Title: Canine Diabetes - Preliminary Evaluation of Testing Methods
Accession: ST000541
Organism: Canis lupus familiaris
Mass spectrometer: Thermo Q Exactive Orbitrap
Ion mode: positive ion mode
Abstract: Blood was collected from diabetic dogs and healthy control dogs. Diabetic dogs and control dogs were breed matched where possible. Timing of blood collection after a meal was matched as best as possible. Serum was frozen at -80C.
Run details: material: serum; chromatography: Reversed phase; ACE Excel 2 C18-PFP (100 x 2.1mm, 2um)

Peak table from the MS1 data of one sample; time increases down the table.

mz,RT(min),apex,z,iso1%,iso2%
210.9675,0.76,1.5e5,-,-,-
217.0677,0.76,1.2e5,-,-,-
95.0600,0.76,1.1e5,-,-,-
143.0701,0.76,9.4e4,-,-,-
74.0713,0.76,8.4e4,-,-,-
220.1051,0.76,9.3e5,-,-,-
263.1107,0.76,8.6e5,-,-,-
170.0421,0.76,5.6e5,-,-,-
154.1335,0.76,5.1e5,-,-,-
206.0057,0.76,1.8e5,-,-,-
205.0239,0.76,1.7e5,-,-,-
331.1113,0.76,1.3e5,-,-,-
78.0662,0.76,1.1e5,-,-,-
192.0238,0.76,1.0e5,-,-,-
173.0917,0.76,1.0e5,-,-,-
261.0476,0.76,9.7e4,-,-,-
111.0804,0.76,8.8e4,-,-,-
353.0801,0.77,7.7e5,-,-,-
363.1300,0.77,5.5e5,1,19,-
144.9918,0.77,3.2e5,-,-,-
265.0224,0.77,3.0e5,-,-,-
186.0734,0.77,2.0e5,-,-,-
122.0268,0.77,1.7e5,-,-,-
171.1487,0.77,1.6e5,-,-,-
163.0024,0.77,1.4e5,-,-,-
254.0798,0.77,9.7e4,-,-,-
100.0756,0.77,8.2e4,-,-,-
210.0166,0.78,9.4e5,-,-,-
315.1628,0.78,8.9e5,-,-,-
177.1340,0.78,8.6e5,-,-,-
156.0417,0.78,8.2e5,-,-,-
373.1796,0.78,7.2e5,1,19,-
305.1133,0.78,6.8e5,-,-,-
164.1280,0.78,5.1e5,-,-,-
341.1481,0.78,3.2e5,-,-,-
331.0951,0.78,2.9e5,-,-,-
121.5699,0.78,2.1e5,-,-,-
173.0552,0.78,1.9e5,-,-,-
375.0612,0.78,1.6e5,-,-,-
158.0923,0.78,1.4e5,-,-,-
236.0402,0.78,1.2e5,-,-,-
384.0618,0.78,1.1e5,-,-,-
394.1121,0.78,1.1e5,-,-,-
85.0648,0.78,1.1e5,-,-,-
101.0346,0.78,1.1e5,-,-,-
139.0752,0.78,8.2e4,-,-,-
131.0701,0.78,7.9e4,-,-,-
113.0709,0.78,8.6e5,-,-,-
177.0995,0.78,7.0e5,-,-,-
351.1976,0.78,6.2e5,-,-,-
75.0441,0.78,5.1e5,-,-,-
74.0234,0.78,4.5e5,-,-,-
91.0389,0.78,4.2e5,-,-,-
137.0443,0.78,3.1e5,-,-,-
273.1203,0.78,3.0e5,-,-,-
133.0968,0.78,2.5e5,-,-,-
282.1180,0.78,2.5e5,-,-,-
75.0263,0.78,2.3e5,-,-,-
130.0975,0.78,2.3e5,-,-,-
212.1025,0.78,1.9e5,-,-,-
265.9985,0.78,1.5e5,-,-,-
140.0428,0.78,1.3e5,-,-,-
160.0731,0.78,1.0e5,-,-,-
104.0343,0.78,9.8e4,-,-,-
365.1053,0.78,9.7e4,-,-,-
270.9660,0.78,9.2e4,-,-,-
73.0284,0.78,8.2e4,-,-,-
177.0067,0.78,6.8e5,-,-,-
115.0754,0.78,3.8e5,-,-,-
220.9963,0.78,2.7e5,-,-,-
113.0961,0.78,1.1e5,-,-,-
137.5266,0.80,8.4e5,-,-,-
203.0146,0.80,7.0e5,-,-,-
243.0033,0.80,6.0e5,-,-,-
88.0756,0.80,3.2e5,-,-,-
132.1019,0.80,2.8e5,-,-,-
238.9910,0.80,2.4e5,-,-,-
117.5182,0.80,2.3e5,-,-,-
102.0913,0.80,2.1e5,-,-,-
143.1066,0.80,2.0e5,-,-,-
310.1125,0.80,2.0e5,-,-,-
131.0561,0.81,7.1e5,-,-,-
160.0479,0.81,6.5e5,-,-,-
352.2431,0.81,5.4e5,-,-,-
189.0229,0.81,3.6e5,-,-,-
114.0550,0.81,3.5e5,-,-,-
113.0329,0.81,3.4e5,-,-,-
73.0396,0.81,3.1e5,-,-,-
203.1385,0.81,2.3e5,-,-,-
105.0673,0.81,2.2e5,-,-,-
152.0467,0.82,7.2e5,-,-,-
87.0441,0.82,4.9e5,-,-,-
105.1040,0.82,4.3e5,-,-,-
83.0491,0.82,2.7e5,-,-,-
151.0276,0.82,2.2e5,-,-,-
218.1492,0.82,1.7e5,-,-,-
147.0651,0.83,1.0e6,-,-,-
134.0444,0.83,8.7e5,-,-,-
413.0958,0.83,8.1e5,-,-,-
111.0552,0.83,6.9e5,-,-,-
191.1021,0.83,5.5e5,-,-,-
132.0349,0.83,4.4e5,-,-,-
173.0417,0.83,2.9e5,-,-,-
122.5279,0.84,7.8e5,-,-,-
275.1341,0.84,6.3e5,-,-,-
205.0816,0.84,4.8e5,-,-,-
133.0497,0.84,4.5e5,-,-,-
226.0559,0.84,9.4e4,-,-,-
160.0341,0.86,9.0e5,-,-,-
200.0228,0.86,7.2e5,-,-,-
91.0273,0.86,2.7e5,-,-,-
154.0265,0.86,2.4e5,-,-,-
161.0918,0.87,8.3e5,-,-,-
102.0336,0.87,5.1e5,-,-,-
103.0501,0.87,2.9e5,-,-,-
199.0628,0.87,2.7e5,-,-,-
278.0800,0.88,5.0e5,-,-,-
286.1139,0.88,4.1e5,-,-,-
172.9561,0.88,2.8e5,-,-,-
125.0959,0.88,1.5e5,-,-,-
100.9316,0.88,1.0e5,-,-,-
146.0293,0.88,1.0e5,-,-,-
117.0545,0.89,1.0e6,-,-,-
133.0737,0.89,7.2e5,-,-,-
188.1025,0.89,7.2e5,-,-,-
226.1183,0.89,5.2e5,-,-,-
139.5308,0.89,5.2e5,-,-,-
88.0392,0.89,4.5e5,-,-,-
130.5255,0.89,2.7e5,-,-,-
149.9402,0.89,2.2e5,-,-,-
104.0341,0.89,2.2e5,-,-,-
205.1177,0.89,2.2e5,-,-,-
100.0289,0.89,1.9e5,-,-,-
88.5207,0.89,1.4e5,-,-,-
145.0350,0.89,1.1e5,-,-,-
172.9768,0.89,8.7e4,-,-,-
110.0086,0.91,1.5e5,-,-,-
81.5206,0.92,7.7e5,-,-,-
143.0561,0.92,6.1e5,-,-,-
99.0553,0.92,3.3e5,-,-,-
131.0814,0.92,3.0e5,-,-,-
243.0030,0.92,2.2e5,-,-,-
136.5074,0.92,2.1e5,-,-,-
90.0913,0.92,1.7e5,-,-,-
274.0914,0.92,1.4e5,-,-,-
152.5320,0.92,1.2e5,-,-,-
157.0858,0.92,1.1e5,-,-,-
206.0878,0.93,7.0e5,-,-,-
143.5263,0.93,5.6e5,-,-,-
198.0181,0.93,4.5e5,-,-,-
86.0713,0.93,4.3e5,-,-,-
152.0218,0.93,4.2e5,-,-,-
173.0916,0.93,3.2e5,-,-,-
137.5261,0.93,3.1e5,-,-,-
132.0034,0.93,1.8e5,-,-,-
184.0599,0.93,1.7e5,-,-,-
243.1446,0.93,1.6e5,-,-,-
71.0240,0.93,8.3e4,-,-,-
82.0263,0.94,2.9e5,-,-,-
200.9954,0.94,2.8e5,-,-,-
130.0079,0.94,2.7e5,-,-,-
184.0716,0.94,2.2e5,-,-,-
108.5365,0.94,2.2e5,-,-,-
185.0232,0.94,1.7e5,-,-,-
98.5120,0.94,1.6e5,-,-,-
203.0333,0.94,1.4e5,-,-,-
121.0502,0.94,1.3e5,-,-,-
161.0442,0.94,9.2e4,-,-,-
163.1096,0.96,9.0e5,-,-,-
168.0323,0.96,5.9e5,-,-,-
132.0877,0.96,4.6e5,-,-,-
279.1909,0.96,4.1e5,-,-,-
176.0915,0.96,3.9e5,-,-,-
97.0284,0.96,3.3e5,-,-,-
120.0235,0.96,3.2e5,-,-,-
123.5942,0.96,2.3e5,-,-,-
126.0219,0.96,2.2e5,-,-,-
177.9795,0.96,1.9e5,-,-,-
141.0908,0.96,1.5e5,-,-,-
121.0283,0.96,1.2e5,-,-,-
120.0557,0.96,8.5e4,-,-,-
197.0893,0.97,7.8e5,-,-,-
132.0655,0.97,7.2e5,-,-,-
157.0607,0.97,6.6e5,-,-,-
112.0756,0.97,6.6e5,-,-,-
184.9851,0.97,5.1e5,-,-,-
118.5257,0.97,3.7e5,-,-,-
205.0015,0.97,2.8e5,-,-,-
70.0649,0.97,2.8e5,-,-,-
129.1022,0.97,2.7e5,-,-,-
176.1041,0.97,2.3e5,-,-,-
111.0393,0.97,2.0e5,-,-,-
223.9880,0.97,1.5e5,-,-,-
125.0414,0.97,1.3e5,-,-,-
259.0593,0.97,1.3e5,-,-,-
101.5276,0.97,1.2e5,-,-,-
164.9479,0.97,1.1e5,-,-,-
125.0597,0.97,1.1e5,-,-,-
190.0143,0.97,1.1e5,-,-,-
139.0752,0.97,1.0e5,-,-,-
